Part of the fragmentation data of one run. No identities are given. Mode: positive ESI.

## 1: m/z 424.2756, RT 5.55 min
-----
81.0359/0.028
84.0511/0.053
95.0546/0.035
148.0332/0.027
154.9887/0.031
252.2544/0.424
253.2566/0.079
270.2679/0.100
271.2653/0.039
285.2363/0.035
313.1982/0.030
359.2452/0.040
381.2367/0.042
406.2656/0.099
421.2956/0.034
422.2832/0.033
422.3212/0.030
424.2767/1.000
-----

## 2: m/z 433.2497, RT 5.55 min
-----
118.0662/0.017
136.9057/0.014
163.0924/0.014
165.0717/0.016
191.0898/0.029
226.9355/0.015
235.1495/0.020
256.1545/0.014
257.1351/0.014
314.1388/0.019
331.2189/0.034
332.2181/0.025
373.2314/0.043
398.3076/0.015
399.2801/0.015
431.2356/0.038
431.3172/0.015
433.2509/1.000
-----

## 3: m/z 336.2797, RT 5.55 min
-----
106.0228/0.104
114.0269/0.085
130.9775/0.085
148.0971/0.085
149.1107/0.117
155.0622/0.089
194.1047/0.093
200.0919/0.091
201.1447/0.095
206.0283/0.085
213.9351/0.087
251.8883/0.085
260.0731/0.102
290.1022/0.132
302.9916/0.091
306.2364/0.093
325.6809/0.106
336.2818/1.000
-----

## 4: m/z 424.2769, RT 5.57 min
-----
95.0533/0.036
126.0631/0.028
148.0352/0.034
154.9863/0.043
165.0722/0.031
168.0425/0.031
177.1424/0.040
252.2530/0.448
253.2562/0.071
270.2646/0.217
271.1508/0.028
271.2671/0.069
378.3526/0.036
381.2350/0.039
406.2588/0.150
418.3716/0.031
422.2884/0.047
424.2763/1.000
-----

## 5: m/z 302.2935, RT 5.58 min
-----
81.0376/0.101
95.0564/0.040
97.0727/0.072
111.0896/0.023
135.0927/0.037
252.2538/0.024
254.2704/0.100
255.2780/0.034
262.1308/0.026
266.2690/0.099
267.1886/0.031
267.2714/0.030
282.2657/0.335
283.2729/0.113
284.2822/0.819
285.2825/0.121
300.2770/0.107
302.2942/1.000
-----

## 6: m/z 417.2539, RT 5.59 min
-----
106.0218/0.054
109.0727/0.043
116.0070/0.053
119.0592/0.039
135.0567/0.035
145.0406/0.050
178.1457/0.044
199.1299/0.035
213.1443/0.032
237.2016/0.038
289.2035/0.041
312.2437/0.112
358.3027/0.056
376.3120/0.057
377.3180/0.035
397.3008/0.037
399.2723/0.087
417.2551/1.000
-----

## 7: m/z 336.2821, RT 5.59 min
-----
84.0498/0.092
85.0353/0.104
107.0578/0.148
117.0418/0.109
133.0762/0.111
142.0406/0.094
146.9709/0.109
147.0931/0.143
152.0444/0.094
188.8949/0.094
207.0843/0.097
213.9338/0.097
256.1545/0.107
259.1400/0.092
294.1045/0.094
299.1900/0.094
318.2607/0.223
336.2772/1.000
-----

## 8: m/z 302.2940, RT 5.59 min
-----
81.0375/0.031
83.0534/0.050
95.0556/0.076
97.0716/0.030
109.0730/0.075
130.0613/0.023
133.0765/0.028
173.1132/0.032
240.2534/0.019
254.2674/0.090
266.2737/0.061
270.2740/0.020
282.2665/0.211
283.2702/0.096
284.2824/0.774
285.2847/0.156
300.2827/0.078
302.2936/1.000
-----

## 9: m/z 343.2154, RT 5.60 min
-----
84.9274/0.039
101.0418/0.056
121.0738/0.048
134.0844/0.052
147.0935/0.049
151.0872/0.053
163.1252/0.040
185.0539/0.046
193.0706/0.047
208.1263/0.041
255.2130/0.067
280.2462/0.055
282.7466/0.043
301.1999/0.047
311.2072/0.041
315.1278/0.046
326.2796/0.071
343.2129/1.000
-----

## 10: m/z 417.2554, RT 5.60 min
-----
121.0756/0.029
145.0423/0.051
149.1124/0.031
216.0565/0.031
278.2339/0.029
312.2411/0.118
313.2467/0.034
347.1932/0.028
358.3059/0.040
370.2004/0.033
381.2843/0.034
383.1883/0.028
397.3019/0.041
399.2782/0.120
415.2278/0.033
415.2651/0.077
415.3160/0.033
417.2570/1.000
-----

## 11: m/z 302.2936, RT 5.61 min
-----
81.0388/0.022
83.0544/0.031
95.0569/0.040
107.0606/0.021
119.0594/0.025
133.0816/0.021
135.0902/0.027
189.1449/0.062
213.1475/0.019
254.2675/0.103
266.2741/0.065
282.2660/0.082
283.2646/0.029
284.2831/0.810
285.2831/0.137
286.2897/0.030
300.2776/0.053
302.2939/1.000
-----

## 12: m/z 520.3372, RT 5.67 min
-----
86.0653/0.048
104.0783/0.317
105.0817/0.022
124.9744/0.064
141.0416/0.034
166.0418/0.030
184.0537/0.864
185.0567/0.053
337.2610/0.026
502.3257/0.066
517.3259/0.019
520.3368/1.000
-----

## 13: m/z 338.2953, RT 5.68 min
-----
81.0359/0.016
98.9453/0.014
131.0256/0.015
135.0956/0.031
138.9829/0.019
149.1088/0.040
201.1020/0.015
212.0302/0.019
271.1578/0.018
303.2554/0.024
305.1835/0.018
317.1962/0.033
318.7076/0.016
320.2847/0.108
321.2883/0.062
336.1816/0.018
336.2799/0.034
338.2965/1.000
-----

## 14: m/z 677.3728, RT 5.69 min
-----
81.0405/0.007
200.9928/0.007
293.0389/0.007
295.1784/0.009
343.2162/0.048
344.2199/0.012
348.6707/0.007
357.2873/0.009
391.2367/0.007
512.3021/0.013
515.3165/0.139
516.3193/0.054
517.3193/0.015
674.3682/0.019
674.8588/0.008
675.3618/0.007
675.8687/0.011
677.3737/1.000
-----

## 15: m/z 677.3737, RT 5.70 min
-----
130.9767/0.007
266.1329/0.014
275.1360/0.008
338.2976/0.007
343.2157/0.025
347.1639/0.007
391.2430/0.006
512.3137/0.012
512.8137/0.012
515.3157/0.112
516.3181/0.040
517.3250/0.008
593.3375/0.006
674.3636/0.023
674.8691/0.025
675.3672/0.011
675.8635/0.009
677.3736/1.000
-----

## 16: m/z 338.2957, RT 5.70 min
-----
93.0421/0.032
95.0567/0.072
112.0484/0.037
121.0732/0.030
131.0232/0.049
145.0787/0.054
161.0351/0.063
161.1160/0.033
163.1246/0.034
164.0869/0.062
179.1093/0.051
189.1391/0.034
303.2610/0.044
305.1801/0.033
320.2871/0.165
321.2905/0.044
336.2799/0.033
338.2964/1.000
-----

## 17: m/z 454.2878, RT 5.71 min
-----
95.0564/0.038
154.9883/0.100
172.9996/0.027
216.0508/0.027
229.0334/0.029
239.2183/0.024
282.2663/0.139
283.2699/0.026
313.2627/1.000
314.2646/0.208
393.2318/0.080
394.2374/0.033
436.2771/0.202
437.2802/0.063
454.2876/0.391
-----

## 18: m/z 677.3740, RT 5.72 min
-----
77.0111/0.008
161.0072/0.008
214.1120/0.008
309.2334/0.011
331.2035/0.013
332.2104/0.008
332.2715/0.008
338.2982/0.014
343.2135/0.029
347.1599/0.009
463.7644/0.008
515.3141/0.176
516.3182/0.035
517.3324/0.012
522.3380/0.008
674.3699/0.034
675.4130/0.008
677.3741/1.000
-----

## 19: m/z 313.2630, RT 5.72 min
-----
83.0542/0.067
85.0705/0.202
97.0755/0.071
110.0439/0.064
119.0585/0.071
121.0787/0.064
123.0492/0.064
123.0880/0.064
126.0315/0.071
146.0881/0.066
161.1143/0.090
189.1097/0.066
195.0089/0.090
225.0628/0.074
231.1099/0.071
237.0875/0.066
290.1852/0.112
313.2647/1.000
-----

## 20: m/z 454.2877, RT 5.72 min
-----
154.9868/0.059
198.0361/0.025
216.0449/0.028
282.2664/0.111
283.2662/0.028
313.2629/1.000
314.2664/0.207
315.2696/0.027
393.2341/0.074
436.2771/0.199
437.2816/0.067
454.2878/0.408
-----

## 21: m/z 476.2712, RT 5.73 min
-----
120.9398/0.079
141.0426/0.047
145.9776/0.049
163.9848/0.053
165.0683/0.110
166.0743/0.049
194.9841/0.112
313.2592/0.243
314.2646/0.114
366.2747/0.049
415.2183/0.120
433.2262/0.670
434.2312/0.197
441.3311/0.043
473.3465/0.086
474.3397/0.047
474.3689/0.047
476.2715/1.000
-----

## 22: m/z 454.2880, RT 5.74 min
-----
154.9881/0.053
198.0343/0.024
216.0467/0.056
282.2653/0.112
313.2626/1.000
314.2661/0.190
315.2670/0.022
393.2331/0.095
394.2373/0.024
436.2771/0.222
437.2792/0.051
454.2876/0.412
-----

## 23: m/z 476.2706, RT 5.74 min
-----
107.0600/0.047
120.9398/0.064
136.9054/0.062
165.0660/0.095
167.0676/0.054
176.9742/0.053
194.9832/0.172
313.2604/0.203
314.2638/0.037
353.2644/0.043
413.3198/0.062
415.2156/0.156
433.2300/0.988
434.2257/0.211
435.2214/0.037
449.1945/0.045
473.3438/0.122
476.2692/1.000
-----

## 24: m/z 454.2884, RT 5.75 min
-----
154.9883/0.052
216.0469/0.064
282.2663/0.109
283.2686/0.020
313.2630/1.000
314.2672/0.222
315.2676/0.029
393.2319/0.096
436.2768/0.213
437.2799/0.046
454.2884/0.381
-----

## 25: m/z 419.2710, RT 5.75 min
-----
106.0226/0.030
122.0770/0.020
124.0479/0.021
145.0783/0.033
237.2102/0.020
255.1922/0.029
315.2016/0.029
317.2359/0.033
360.2518/0.021
374.2990/0.019
381.3168/0.031
399.2768/0.025
399.3195/0.037
403.3637/0.023
417.1615/0.025
417.2549/0.527
417.7463/0.021
419.2706/1.000
-----

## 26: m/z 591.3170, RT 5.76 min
-----
166.0640/0.038
180.0806/0.421
181.0863/0.058
212.1141/0.028
257.1135/0.031
269.1132/0.033
271.1379/0.033
273.1405/0.032
277.2098/0.030
293.1787/0.031
299.1259/1.000
300.1295/0.093
305.1723/0.100
345.1654/0.038
347.3012/0.027
450.1924/0.028
588.3892/0.032
591.3173/0.101
-----

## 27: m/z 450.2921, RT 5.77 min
-----
95.0549/0.027
98.9573/0.037
136.9069/0.036
173.0009/0.092
192.9395/0.037
273.2097/0.032
278.2709/0.204
279.2722/0.048
282.2670/0.122
296.2855/0.098
297.2856/0.049
313.2618/1.000
393.2336/0.073
432.2819/0.111
436.2750/0.123
440.2842/0.036
448.3618/0.033
450.2928/0.816
-----

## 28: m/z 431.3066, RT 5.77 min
-----
83.0526/0.063
106.0223/0.243
116.0089/0.071
145.0372/0.376
146.0409/0.066
158.0599/0.066
163.0495/0.101
251.2200/0.120
280.2573/0.077
298.2634/0.235
326.2584/1.000
327.2616/0.200
345.1557/0.061
395.2751/0.075
413.2941/0.500
414.2968/0.112
415.3102/0.088
431.3066/0.232
-----

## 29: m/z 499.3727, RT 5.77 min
-----
124.9731/0.057
133.0754/0.043
173.0056/0.032
178.0650/0.068
184.0528/0.685
185.0557/0.050
198.9583/0.038
223.1513/0.031
313.2605/0.044
325.2643/0.037
385.3005/0.035
416.3103/0.048
469.3624/0.032
478.3307/0.033
496.3393/0.203
497.2837/0.080
497.3522/0.181
499.3726/1.000
-----

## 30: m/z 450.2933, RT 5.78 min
-----
147.0960/0.050
172.9955/0.044
191.0868/0.047
278.2745/0.354
279.2748/0.130
282.2666/0.214
296.2805/0.322
313.2623/0.769
366.2483/0.050
376.2544/0.060
398.3568/0.045
407.2510/0.046
430.3443/0.043
432.2757/0.086
433.2806/0.079
436.2743/0.158
447.3423/0.044
450.2953/1.000
-----

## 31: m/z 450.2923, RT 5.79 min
-----
84.0507/0.056
98.9546/0.049
109.0733/0.070
111.0161/0.070
118.8948/0.045
154.9876/0.091
198.0340/0.061
278.2718/0.365
279.2780/0.106
282.2701/0.123
296.2815/0.133
313.2631/0.787
366.2538/0.067
376.2572/0.064
429.1288/0.049
432.2859/0.169
436.2760/0.086
450.2927/1.000
-----

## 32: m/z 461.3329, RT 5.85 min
-----
99.0516/0.010
107.0560/0.013
119.0580/0.012
121.0775/0.011
141.0411/0.283
142.0424/0.041
143.0568/0.013
145.0757/0.010
149.0713/0.010
151.0546/0.012
165.0709/0.011
195.1216/0.011
423.3151/0.011
444.3249/0.010
445.3344/0.017
451.7832/0.010
459.3476/0.014
461.3327/1.000
-----

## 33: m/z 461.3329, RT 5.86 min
-----
83.0547/0.010
123.0296/0.020
136.0962/0.012
139.0272/0.012
141.0413/0.257
142.0435/0.017
143.0511/0.011
163.1247/0.015
165.0722/0.010
175.1283/0.015
189.1463/0.011
223.1571/0.011
255.2070/0.009
407.2886/0.010
424.3549/0.014
443.3305/0.017
459.3114/0.017
461.3324/1.000
-----

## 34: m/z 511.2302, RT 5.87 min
-----
352.3098/0.055
364.1525/0.013
377.1679/0.033
378.1770/0.043
379.1819/0.064
380.1879/0.024
392.1898/0.021
393.1995/0.082
394.1987/0.034
407.2149/0.031
437.1843/0.041
438.1960/0.023
451.2064/0.045
452.2129/0.141
453.2105/0.021
508.4098/0.016
509.3830/0.016
511.2302/1.000
-----

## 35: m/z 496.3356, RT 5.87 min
-----
86.0659/0.047
98.9540/0.025
104.0794/0.291
105.0831/0.032
124.9728/0.089
166.0396/0.038
184.0537/0.700
185.0566/0.079
258.0940/0.021
313.2635/0.029
314.2658/0.016
325.2600/0.041
419.2472/0.015
478.3212/0.094
479.3305/0.026
493.3167/0.021
496.3369/1.000
-----

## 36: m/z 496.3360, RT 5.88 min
-----
86.0659/0.036
104.0779/0.219
124.9743/0.039
166.0402/0.025
184.0532/0.487
185.0571/0.044
313.2626/0.011
478.3282/0.063
496.3366/1.000
-----

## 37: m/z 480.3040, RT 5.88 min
-----
111.0893/0.035
121.0743/0.032
131.0600/0.039
154.9875/0.038
165.0689/0.051
216.0481/0.088
308.2791/0.076
339.2798/1.000
340.2809/0.227
419.2514/0.080
425.3381/0.069
443.3418/0.090
445.3212/0.031
462.2951/0.137
463.2902/0.061
463.3254/0.029
477.3181/0.036
480.3048/0.458
-----

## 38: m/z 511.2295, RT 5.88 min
-----
114.0643/0.021
142.0025/0.057
352.3106/0.026
364.1562/0.025
378.1686/0.030
379.1811/0.062
392.1877/0.029
393.2007/0.104
394.2068/0.043
437.1909/0.053
451.2116/0.047
452.2145/0.145
453.2172/0.063
454.2224/0.024
491.3713/0.020
509.3000/0.034
509.4270/0.020
511.2312/1.000
-----

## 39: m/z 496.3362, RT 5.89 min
-----
86.0660/0.037
104.0785/0.256
105.0825/0.017
124.9743/0.046
166.0417/0.021
184.0535/0.531
185.0561/0.030
313.2643/0.019
478.3280/0.050
496.3359/1.000
-----

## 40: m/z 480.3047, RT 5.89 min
-----
97.0354/0.038
109.0716/0.041
145.0769/0.031
149.0715/0.039
165.0670/0.072
187.1281/0.031
216.0429/0.039
308.2823/0.145
339.2804/1.000
340.2802/0.219
341.2820/0.035
419.2507/0.084
420.2552/0.032
443.3424/0.029
462.2926/0.247
463.2962/0.065
477.2624/0.034
480.3016/0.360
-----

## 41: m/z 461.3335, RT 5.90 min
-----
93.0395/0.012
141.0417/0.276
142.0427/0.014
168.0128/0.008
205.0345/0.009
309.1664/0.009
341.2000/0.009
405.2368/0.008
409.2913/0.008
431.2439/0.014
443.2474/0.017
443.3268/0.010
445.3124/0.010
446.3271/0.012
459.2105/0.012
459.2417/0.011
459.2985/0.014
461.3321/1.000
-----

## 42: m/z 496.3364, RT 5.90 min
-----
86.0652/0.031
104.0793/0.258
124.9743/0.046
166.0404/0.023
184.0536/0.537
185.0570/0.030
258.0951/0.019
313.2602/0.022
478.3286/0.046
479.3321/0.019
496.3366/1.000
-----

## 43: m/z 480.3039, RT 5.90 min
-----
81.0379/0.048
83.0532/0.044
97.0711/0.060
109.0742/0.039
165.0694/0.059
216.0449/0.053
308.2850/0.058
339.2804/1.000
340.2809/0.213
419.2477/0.060
443.3614/0.047
462.2942/0.207
463.3060/0.046
477.2706/0.051
477.3268/0.038
478.2850/0.057
478.3589/0.041
480.3030/0.535
-----

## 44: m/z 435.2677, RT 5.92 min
-----
95.0562/0.161
114.0626/0.165
158.0620/0.413
160.0759/0.156
182.0337/0.262
255.1943/0.404
266.1322/0.229
266.2711/0.905
267.2694/0.235
273.2109/0.339
284.2821/0.374
306.1706/0.341
307.1415/0.196
347.1754/0.983
415.3155/0.211
417.2549/0.226
433.3284/0.281
435.2668/1.000
-----

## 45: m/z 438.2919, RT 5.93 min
-----
98.9551/0.080
112.0508/0.084
114.0644/0.157
137.0344/0.102
141.0415/0.080
154.9880/0.116
158.0584/0.313
160.0745/0.203
266.2695/0.621
267.2730/0.148
277.2036/0.144
284.2816/0.103
299.2495/0.084
347.1749/0.089
348.1772/0.188
420.2799/0.152
436.3362/0.141
438.2941/1.000
-----

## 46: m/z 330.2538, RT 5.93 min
-----
76.0075/0.869
81.0417/0.117
83.0536/0.301
96.0667/0.104
97.0728/0.178
111.0903/0.158
121.0746/0.240
128.0545/0.128
183.0480/0.097
219.1922/0.182
237.2040/0.324
238.2425/0.144
267.2413/0.107
311.2983/0.250
312.2437/1.000
313.2415/0.135
328.3064/0.268
330.2542/0.426
-----

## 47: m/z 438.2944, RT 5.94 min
-----
112.0480/0.109
114.0653/0.140
154.9863/0.132
158.0588/0.632
160.0755/0.792
161.1169/0.129
177.1071/0.141
266.2702/0.403
267.2726/0.172
277.2009/0.203
284.2867/0.197
299.2444/0.118
347.1689/0.109
420.2839/0.151
435.3092/0.131
436.2774/0.136
436.3222/0.140
438.2917/1.000
-----

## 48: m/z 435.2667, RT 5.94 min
-----
97.0738/0.114
114.0658/0.178
158.0583/0.548
160.0744/0.524
161.1098/0.104
182.0329/0.231
255.1966/0.096
266.1345/0.175
266.2697/0.245
295.1407/0.127
307.1426/0.102
347.1731/1.000
348.1820/0.235
349.1847/0.092
417.2511/0.149
420.2968/0.128
433.3332/0.167
435.2678/0.787
-----

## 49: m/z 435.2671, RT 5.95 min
-----
112.0513/0.142
114.0629/0.107
158.0591/0.748
159.0615/0.112
160.0756/0.626
182.0366/0.371
266.1382/0.409
266.2727/0.186
284.2782/0.128
295.1395/0.213
307.1395/0.277
347.1723/0.661
375.2390/0.164
417.2563/0.219
418.2617/0.242
433.2486/0.093
433.3351/0.197
435.2665/1.000
-----

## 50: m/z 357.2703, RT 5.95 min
-----
81.0392/0.154
95.0555/0.084
101.0306/0.082
109.0725/0.193
119.0597/0.108
121.0769/0.120
133.0767/0.196
135.0892/0.208
147.0946/0.274
149.1084/0.145
159.0968/0.097
161.1085/0.190
195.1209/0.082
261.1723/0.098
310.3014/0.093
321.2452/0.139
339.2626/0.106
357.2697/1.000
-----

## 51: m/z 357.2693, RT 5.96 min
-----
81.0403/0.075
107.0576/0.057
135.0901/0.086
161.1122/0.102
173.1121/0.050
175.1283/0.074
189.1484/0.068
195.1230/0.048
201.1400/0.047
207.1154/0.048
215.1660/0.064
221.1383/0.047
243.1992/0.046
247.1547/0.073
257.2133/0.060
275.1846/0.048
339.2585/0.066
357.2710/1.000
-----

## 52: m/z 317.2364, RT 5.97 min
-----
81.0034/0.133
81.0372/0.085
85.0703/0.147
95.0552/0.088
99.0506/0.280
109.0722/0.089
111.0899/0.090
127.0879/0.110
203.1314/0.083
257.1505/0.083
298.2987/0.583
299.1869/0.087
299.3033/0.273
306.1761/0.390
306.6852/0.172
315.1850/0.102
315.2393/0.181
317.2379/1.000
-----

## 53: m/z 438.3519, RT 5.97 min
-----
81.0388/0.056
114.0654/0.201
120.0606/0.053
132.0768/0.077
154.9848/0.070
158.0599/0.236
160.0749/1.000
161.0779/0.092
266.2710/0.162
267.2715/0.109
284.2848/0.119
299.2404/0.050
307.1393/0.045
371.2037/0.050
393.1790/0.043
420.2745/0.052
436.3351/0.170
438.3533/0.351
-----

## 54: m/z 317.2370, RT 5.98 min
-----
79.0205/0.134
81.0024/0.188
81.0390/0.240
83.0172/0.195
99.0552/0.296
119.0574/0.129
121.0747/0.207
147.0550/0.122
206.9995/0.111
216.9073/0.115
225.1414/0.125
231.1939/0.118
251.2279/0.162
268.2828/0.193
298.2591/0.129
298.3003/1.000
299.3033/0.158
317.2381/0.810
-----

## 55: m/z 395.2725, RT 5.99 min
-----
81.0374/0.055
95.0546/0.047
99.0509/0.112
107.0565/0.036
109.0735/0.062
118.0221/0.039
121.0762/0.067
122.0017/0.064
127.0855/0.033
133.0770/0.060
137.1082/0.067
149.1095/0.066
163.1262/0.050
293.1641/0.047
317.2365/1.000
318.2409/0.138
393.2193/0.044
393.3384/0.170
-----

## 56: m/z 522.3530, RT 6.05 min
-----
86.0653/0.070
104.0792/0.301
124.9743/0.051
166.0426/0.019
184.0536/0.796
339.2816/0.032
504.3459/0.044
505.3544/0.018
522.3532/1.000
-----

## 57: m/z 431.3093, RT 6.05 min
-----
121.0386/0.118
139.0518/0.392
143.0616/0.077
145.0766/0.101
149.1123/0.103
157.0766/0.102
159.0936/0.073
173.0740/0.097
175.0886/0.075
236.1412/0.066
241.1779/0.086
251.1640/0.277
252.1639/0.073
269.1747/0.541
270.1798/0.142
287.1881/1.000
288.1943/0.151
431.3089/0.916
-----

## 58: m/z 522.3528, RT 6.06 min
-----
86.0647/0.021
104.0788/0.215
124.9744/0.039
166.0392/0.011
184.0536/0.481
185.0574/0.037
258.0961/0.011
339.2787/0.019
504.3431/0.050
505.3445/0.021
522.3532/1.000
-----

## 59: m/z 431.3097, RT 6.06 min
-----
121.0377/0.104
131.0613/0.067
139.0513/0.253
145.0786/0.097
149.0719/0.129
157.0789/0.103
159.0943/0.061
195.0999/0.124
221.1178/0.060
223.1332/0.088
251.1640/0.368
269.1762/0.378
270.1803/0.094
281.2131/0.072
287.1890/0.858
288.1931/0.157
289.2007/0.066
431.3125/1.000
-----

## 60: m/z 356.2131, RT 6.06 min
-----
95.0579/0.084
107.0576/0.065
121.0738/0.080
131.0243/0.095
133.0784/0.090
135.0193/1.000
135.0921/0.254
136.0226/0.137
149.1093/0.071
161.0365/0.148
175.0538/0.064
189.0724/0.067
234.1676/0.125
239.1149/0.085
255.1250/0.273
256.1249/0.099
283.1188/0.073
356.2148/0.618
-----

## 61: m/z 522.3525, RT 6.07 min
-----
86.0669/0.062
104.0784/0.340
105.0831/0.033
124.9745/0.107
166.0416/0.036
184.0532/0.732
185.0560/0.089
239.1156/0.035
257.1276/0.064
258.0959/0.021
275.1408/0.066
339.2809/0.049
439.3075/0.031
457.3185/0.033
504.3411/0.068
522.3522/1.000
-----

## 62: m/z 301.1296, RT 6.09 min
-----
80.0171/0.033
95.0563/0.052
119.0568/0.047
163.0600/0.042
191.0888/0.035
192.0907/0.040
201.0735/0.073
205.1049/0.114
210.7956/0.033
219.1263/0.099
231.1219/0.073
232.1258/0.057
254.2700/0.093
257.1301/0.040
262.1094/0.033
299.2537/0.038
299.3374/0.147
301.1293/1.000
-----

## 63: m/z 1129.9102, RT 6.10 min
-----
149.1093/0.045
163.1264/0.042
177.1434/0.037
195.1190/0.058
209.1357/0.036
249.1700/0.051
263.1856/0.043
323.2626/0.067
341.2740/0.142
342.2769/0.035
359.2858/1.000
360.2890/0.269
361.2924/0.036
735.5953/0.065
736.5984/0.035
753.6062/0.291
754.6095/0.159
755.6146/0.041
-----

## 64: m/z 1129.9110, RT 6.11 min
-----
149.1092/0.050
163.1262/0.049
177.1431/0.039
195.1188/0.062
209.1355/0.040
249.1696/0.052
263.1862/0.050
323.2625/0.081
341.2743/0.146
342.2775/0.038
359.2859/1.000
360.2891/0.309
361.2918/0.041
735.5959/0.094
736.5991/0.051
753.6071/0.330
754.6104/0.203
755.6144/0.058
-----

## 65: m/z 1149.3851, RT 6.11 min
-----
341.2733/0.068
359.2849/0.583
360.2885/0.177
397.2336/0.339
398.2385/0.094
399.2799/1.000
400.2824/0.270
415.2438/0.192
587.4364/0.074
755.5322/0.312
756.5338/0.162
772.5784/0.397
773.0820/0.397
773.5789/0.268
774.0848/0.092
775.5844/0.208
776.5936/0.094
961.2327/0.071
-----

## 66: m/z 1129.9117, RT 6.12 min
-----
149.1092/0.047
163.1263/0.051
177.1430/0.042
195.1188/0.062
209.1357/0.044
249.1698/0.052
263.1863/0.049
323.2623/0.080
341.2744/0.152
342.2783/0.039
359.2862/1.000
360.2895/0.330
361.2928/0.044
735.5964/0.104
736.5992/0.051
753.6075/0.327
754.6106/0.206
755.6144/0.058
-----

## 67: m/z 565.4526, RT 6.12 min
-----
95.0562/0.045
109.0743/0.044
121.0746/0.076
123.0925/0.051
135.0927/0.105
149.1097/0.146
163.1263/0.080
177.1435/0.053
181.1006/0.053
195.1185/0.091
249.1701/0.063
263.1868/0.062
323.2646/0.053
341.2761/0.128
342.2770/0.057
359.2859/1.000
360.2896/0.259
361.2878/0.053
-----

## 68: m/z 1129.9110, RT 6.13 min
-----
149.1093/0.039
163.1263/0.039
177.1432/0.034
195.1190/0.048
209.1359/0.035
249.1699/0.044
263.1862/0.041
323.2628/0.065
341.2741/0.127
342.2776/0.031
359.2859/1.000
360.2893/0.281
361.2920/0.036
735.5958/0.102
736.5998/0.050
753.6071/0.393
754.6109/0.217
755.6144/0.058
-----

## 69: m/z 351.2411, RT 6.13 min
-----
81.0444/0.010
84.9995/0.011
93.0408/0.012
123.0903/0.008
126.0395/0.011
131.0605/0.010
139.0861/0.009
145.0880/0.009
147.0908/0.008
163.0574/0.009
165.0378/0.009
167.0516/0.011
170.1158/0.009
291.1551/0.010
307.2880/0.008
349.1771/0.010
349.3091/0.013
351.2419/1.000
-----

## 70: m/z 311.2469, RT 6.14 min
-----
79.0220/0.129
81.0384/0.785
82.0418/0.071
83.0537/0.209
95.0564/1.000
96.0600/0.072
97.0719/0.156
109.0733/0.446
111.0884/0.063
121.0762/0.328
123.0906/0.252
135.0928/0.177
137.1087/0.128
149.1091/0.150
233.2107/0.291
251.2220/0.129
295.2497/0.093
311.2454/0.102
-----

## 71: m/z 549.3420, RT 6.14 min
-----
180.0809/0.107
199.1033/0.031
227.0995/0.021
229.1526/0.119
230.1562/0.024
257.1501/1.000
258.1527/0.182
259.1557/0.024
305.1746/0.044
549.3449/0.074
-----

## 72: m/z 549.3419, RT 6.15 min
-----
180.0816/0.119
199.1040/0.027
229.1534/0.094
230.1564/0.020
257.1508/1.000
258.1532/0.204
305.1754/0.045
549.3427/0.122
-----

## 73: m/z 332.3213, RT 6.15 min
-----
91.0245/0.027
117.0431/0.027
119.0590/0.890
120.0626/0.044
212.2206/0.193
213.2231/0.027
214.2366/0.025
330.3219/0.042
332.3214/1.000
-----

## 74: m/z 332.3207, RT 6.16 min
-----
117.0424/0.027
119.0590/0.783
120.0632/0.092
212.2211/0.183
213.2246/0.026
214.2354/0.038
332.3218/1.000
-----

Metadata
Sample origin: Homo sapiens
MS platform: maXis
Study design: Evaluation of a fecal sampling kit by LC-MS, comparing swab storage solutions of 95% versus 100% ethanol. Kit components (swabs, solutions) and solvents were run as blanks alongside human fecal swab samples.
Treatment: storage in 100% ethanol
Material: feces on swab
Dataset: 20200205 FecalKit LCMS Evaluation
Tags: fecal, swabs
Accession: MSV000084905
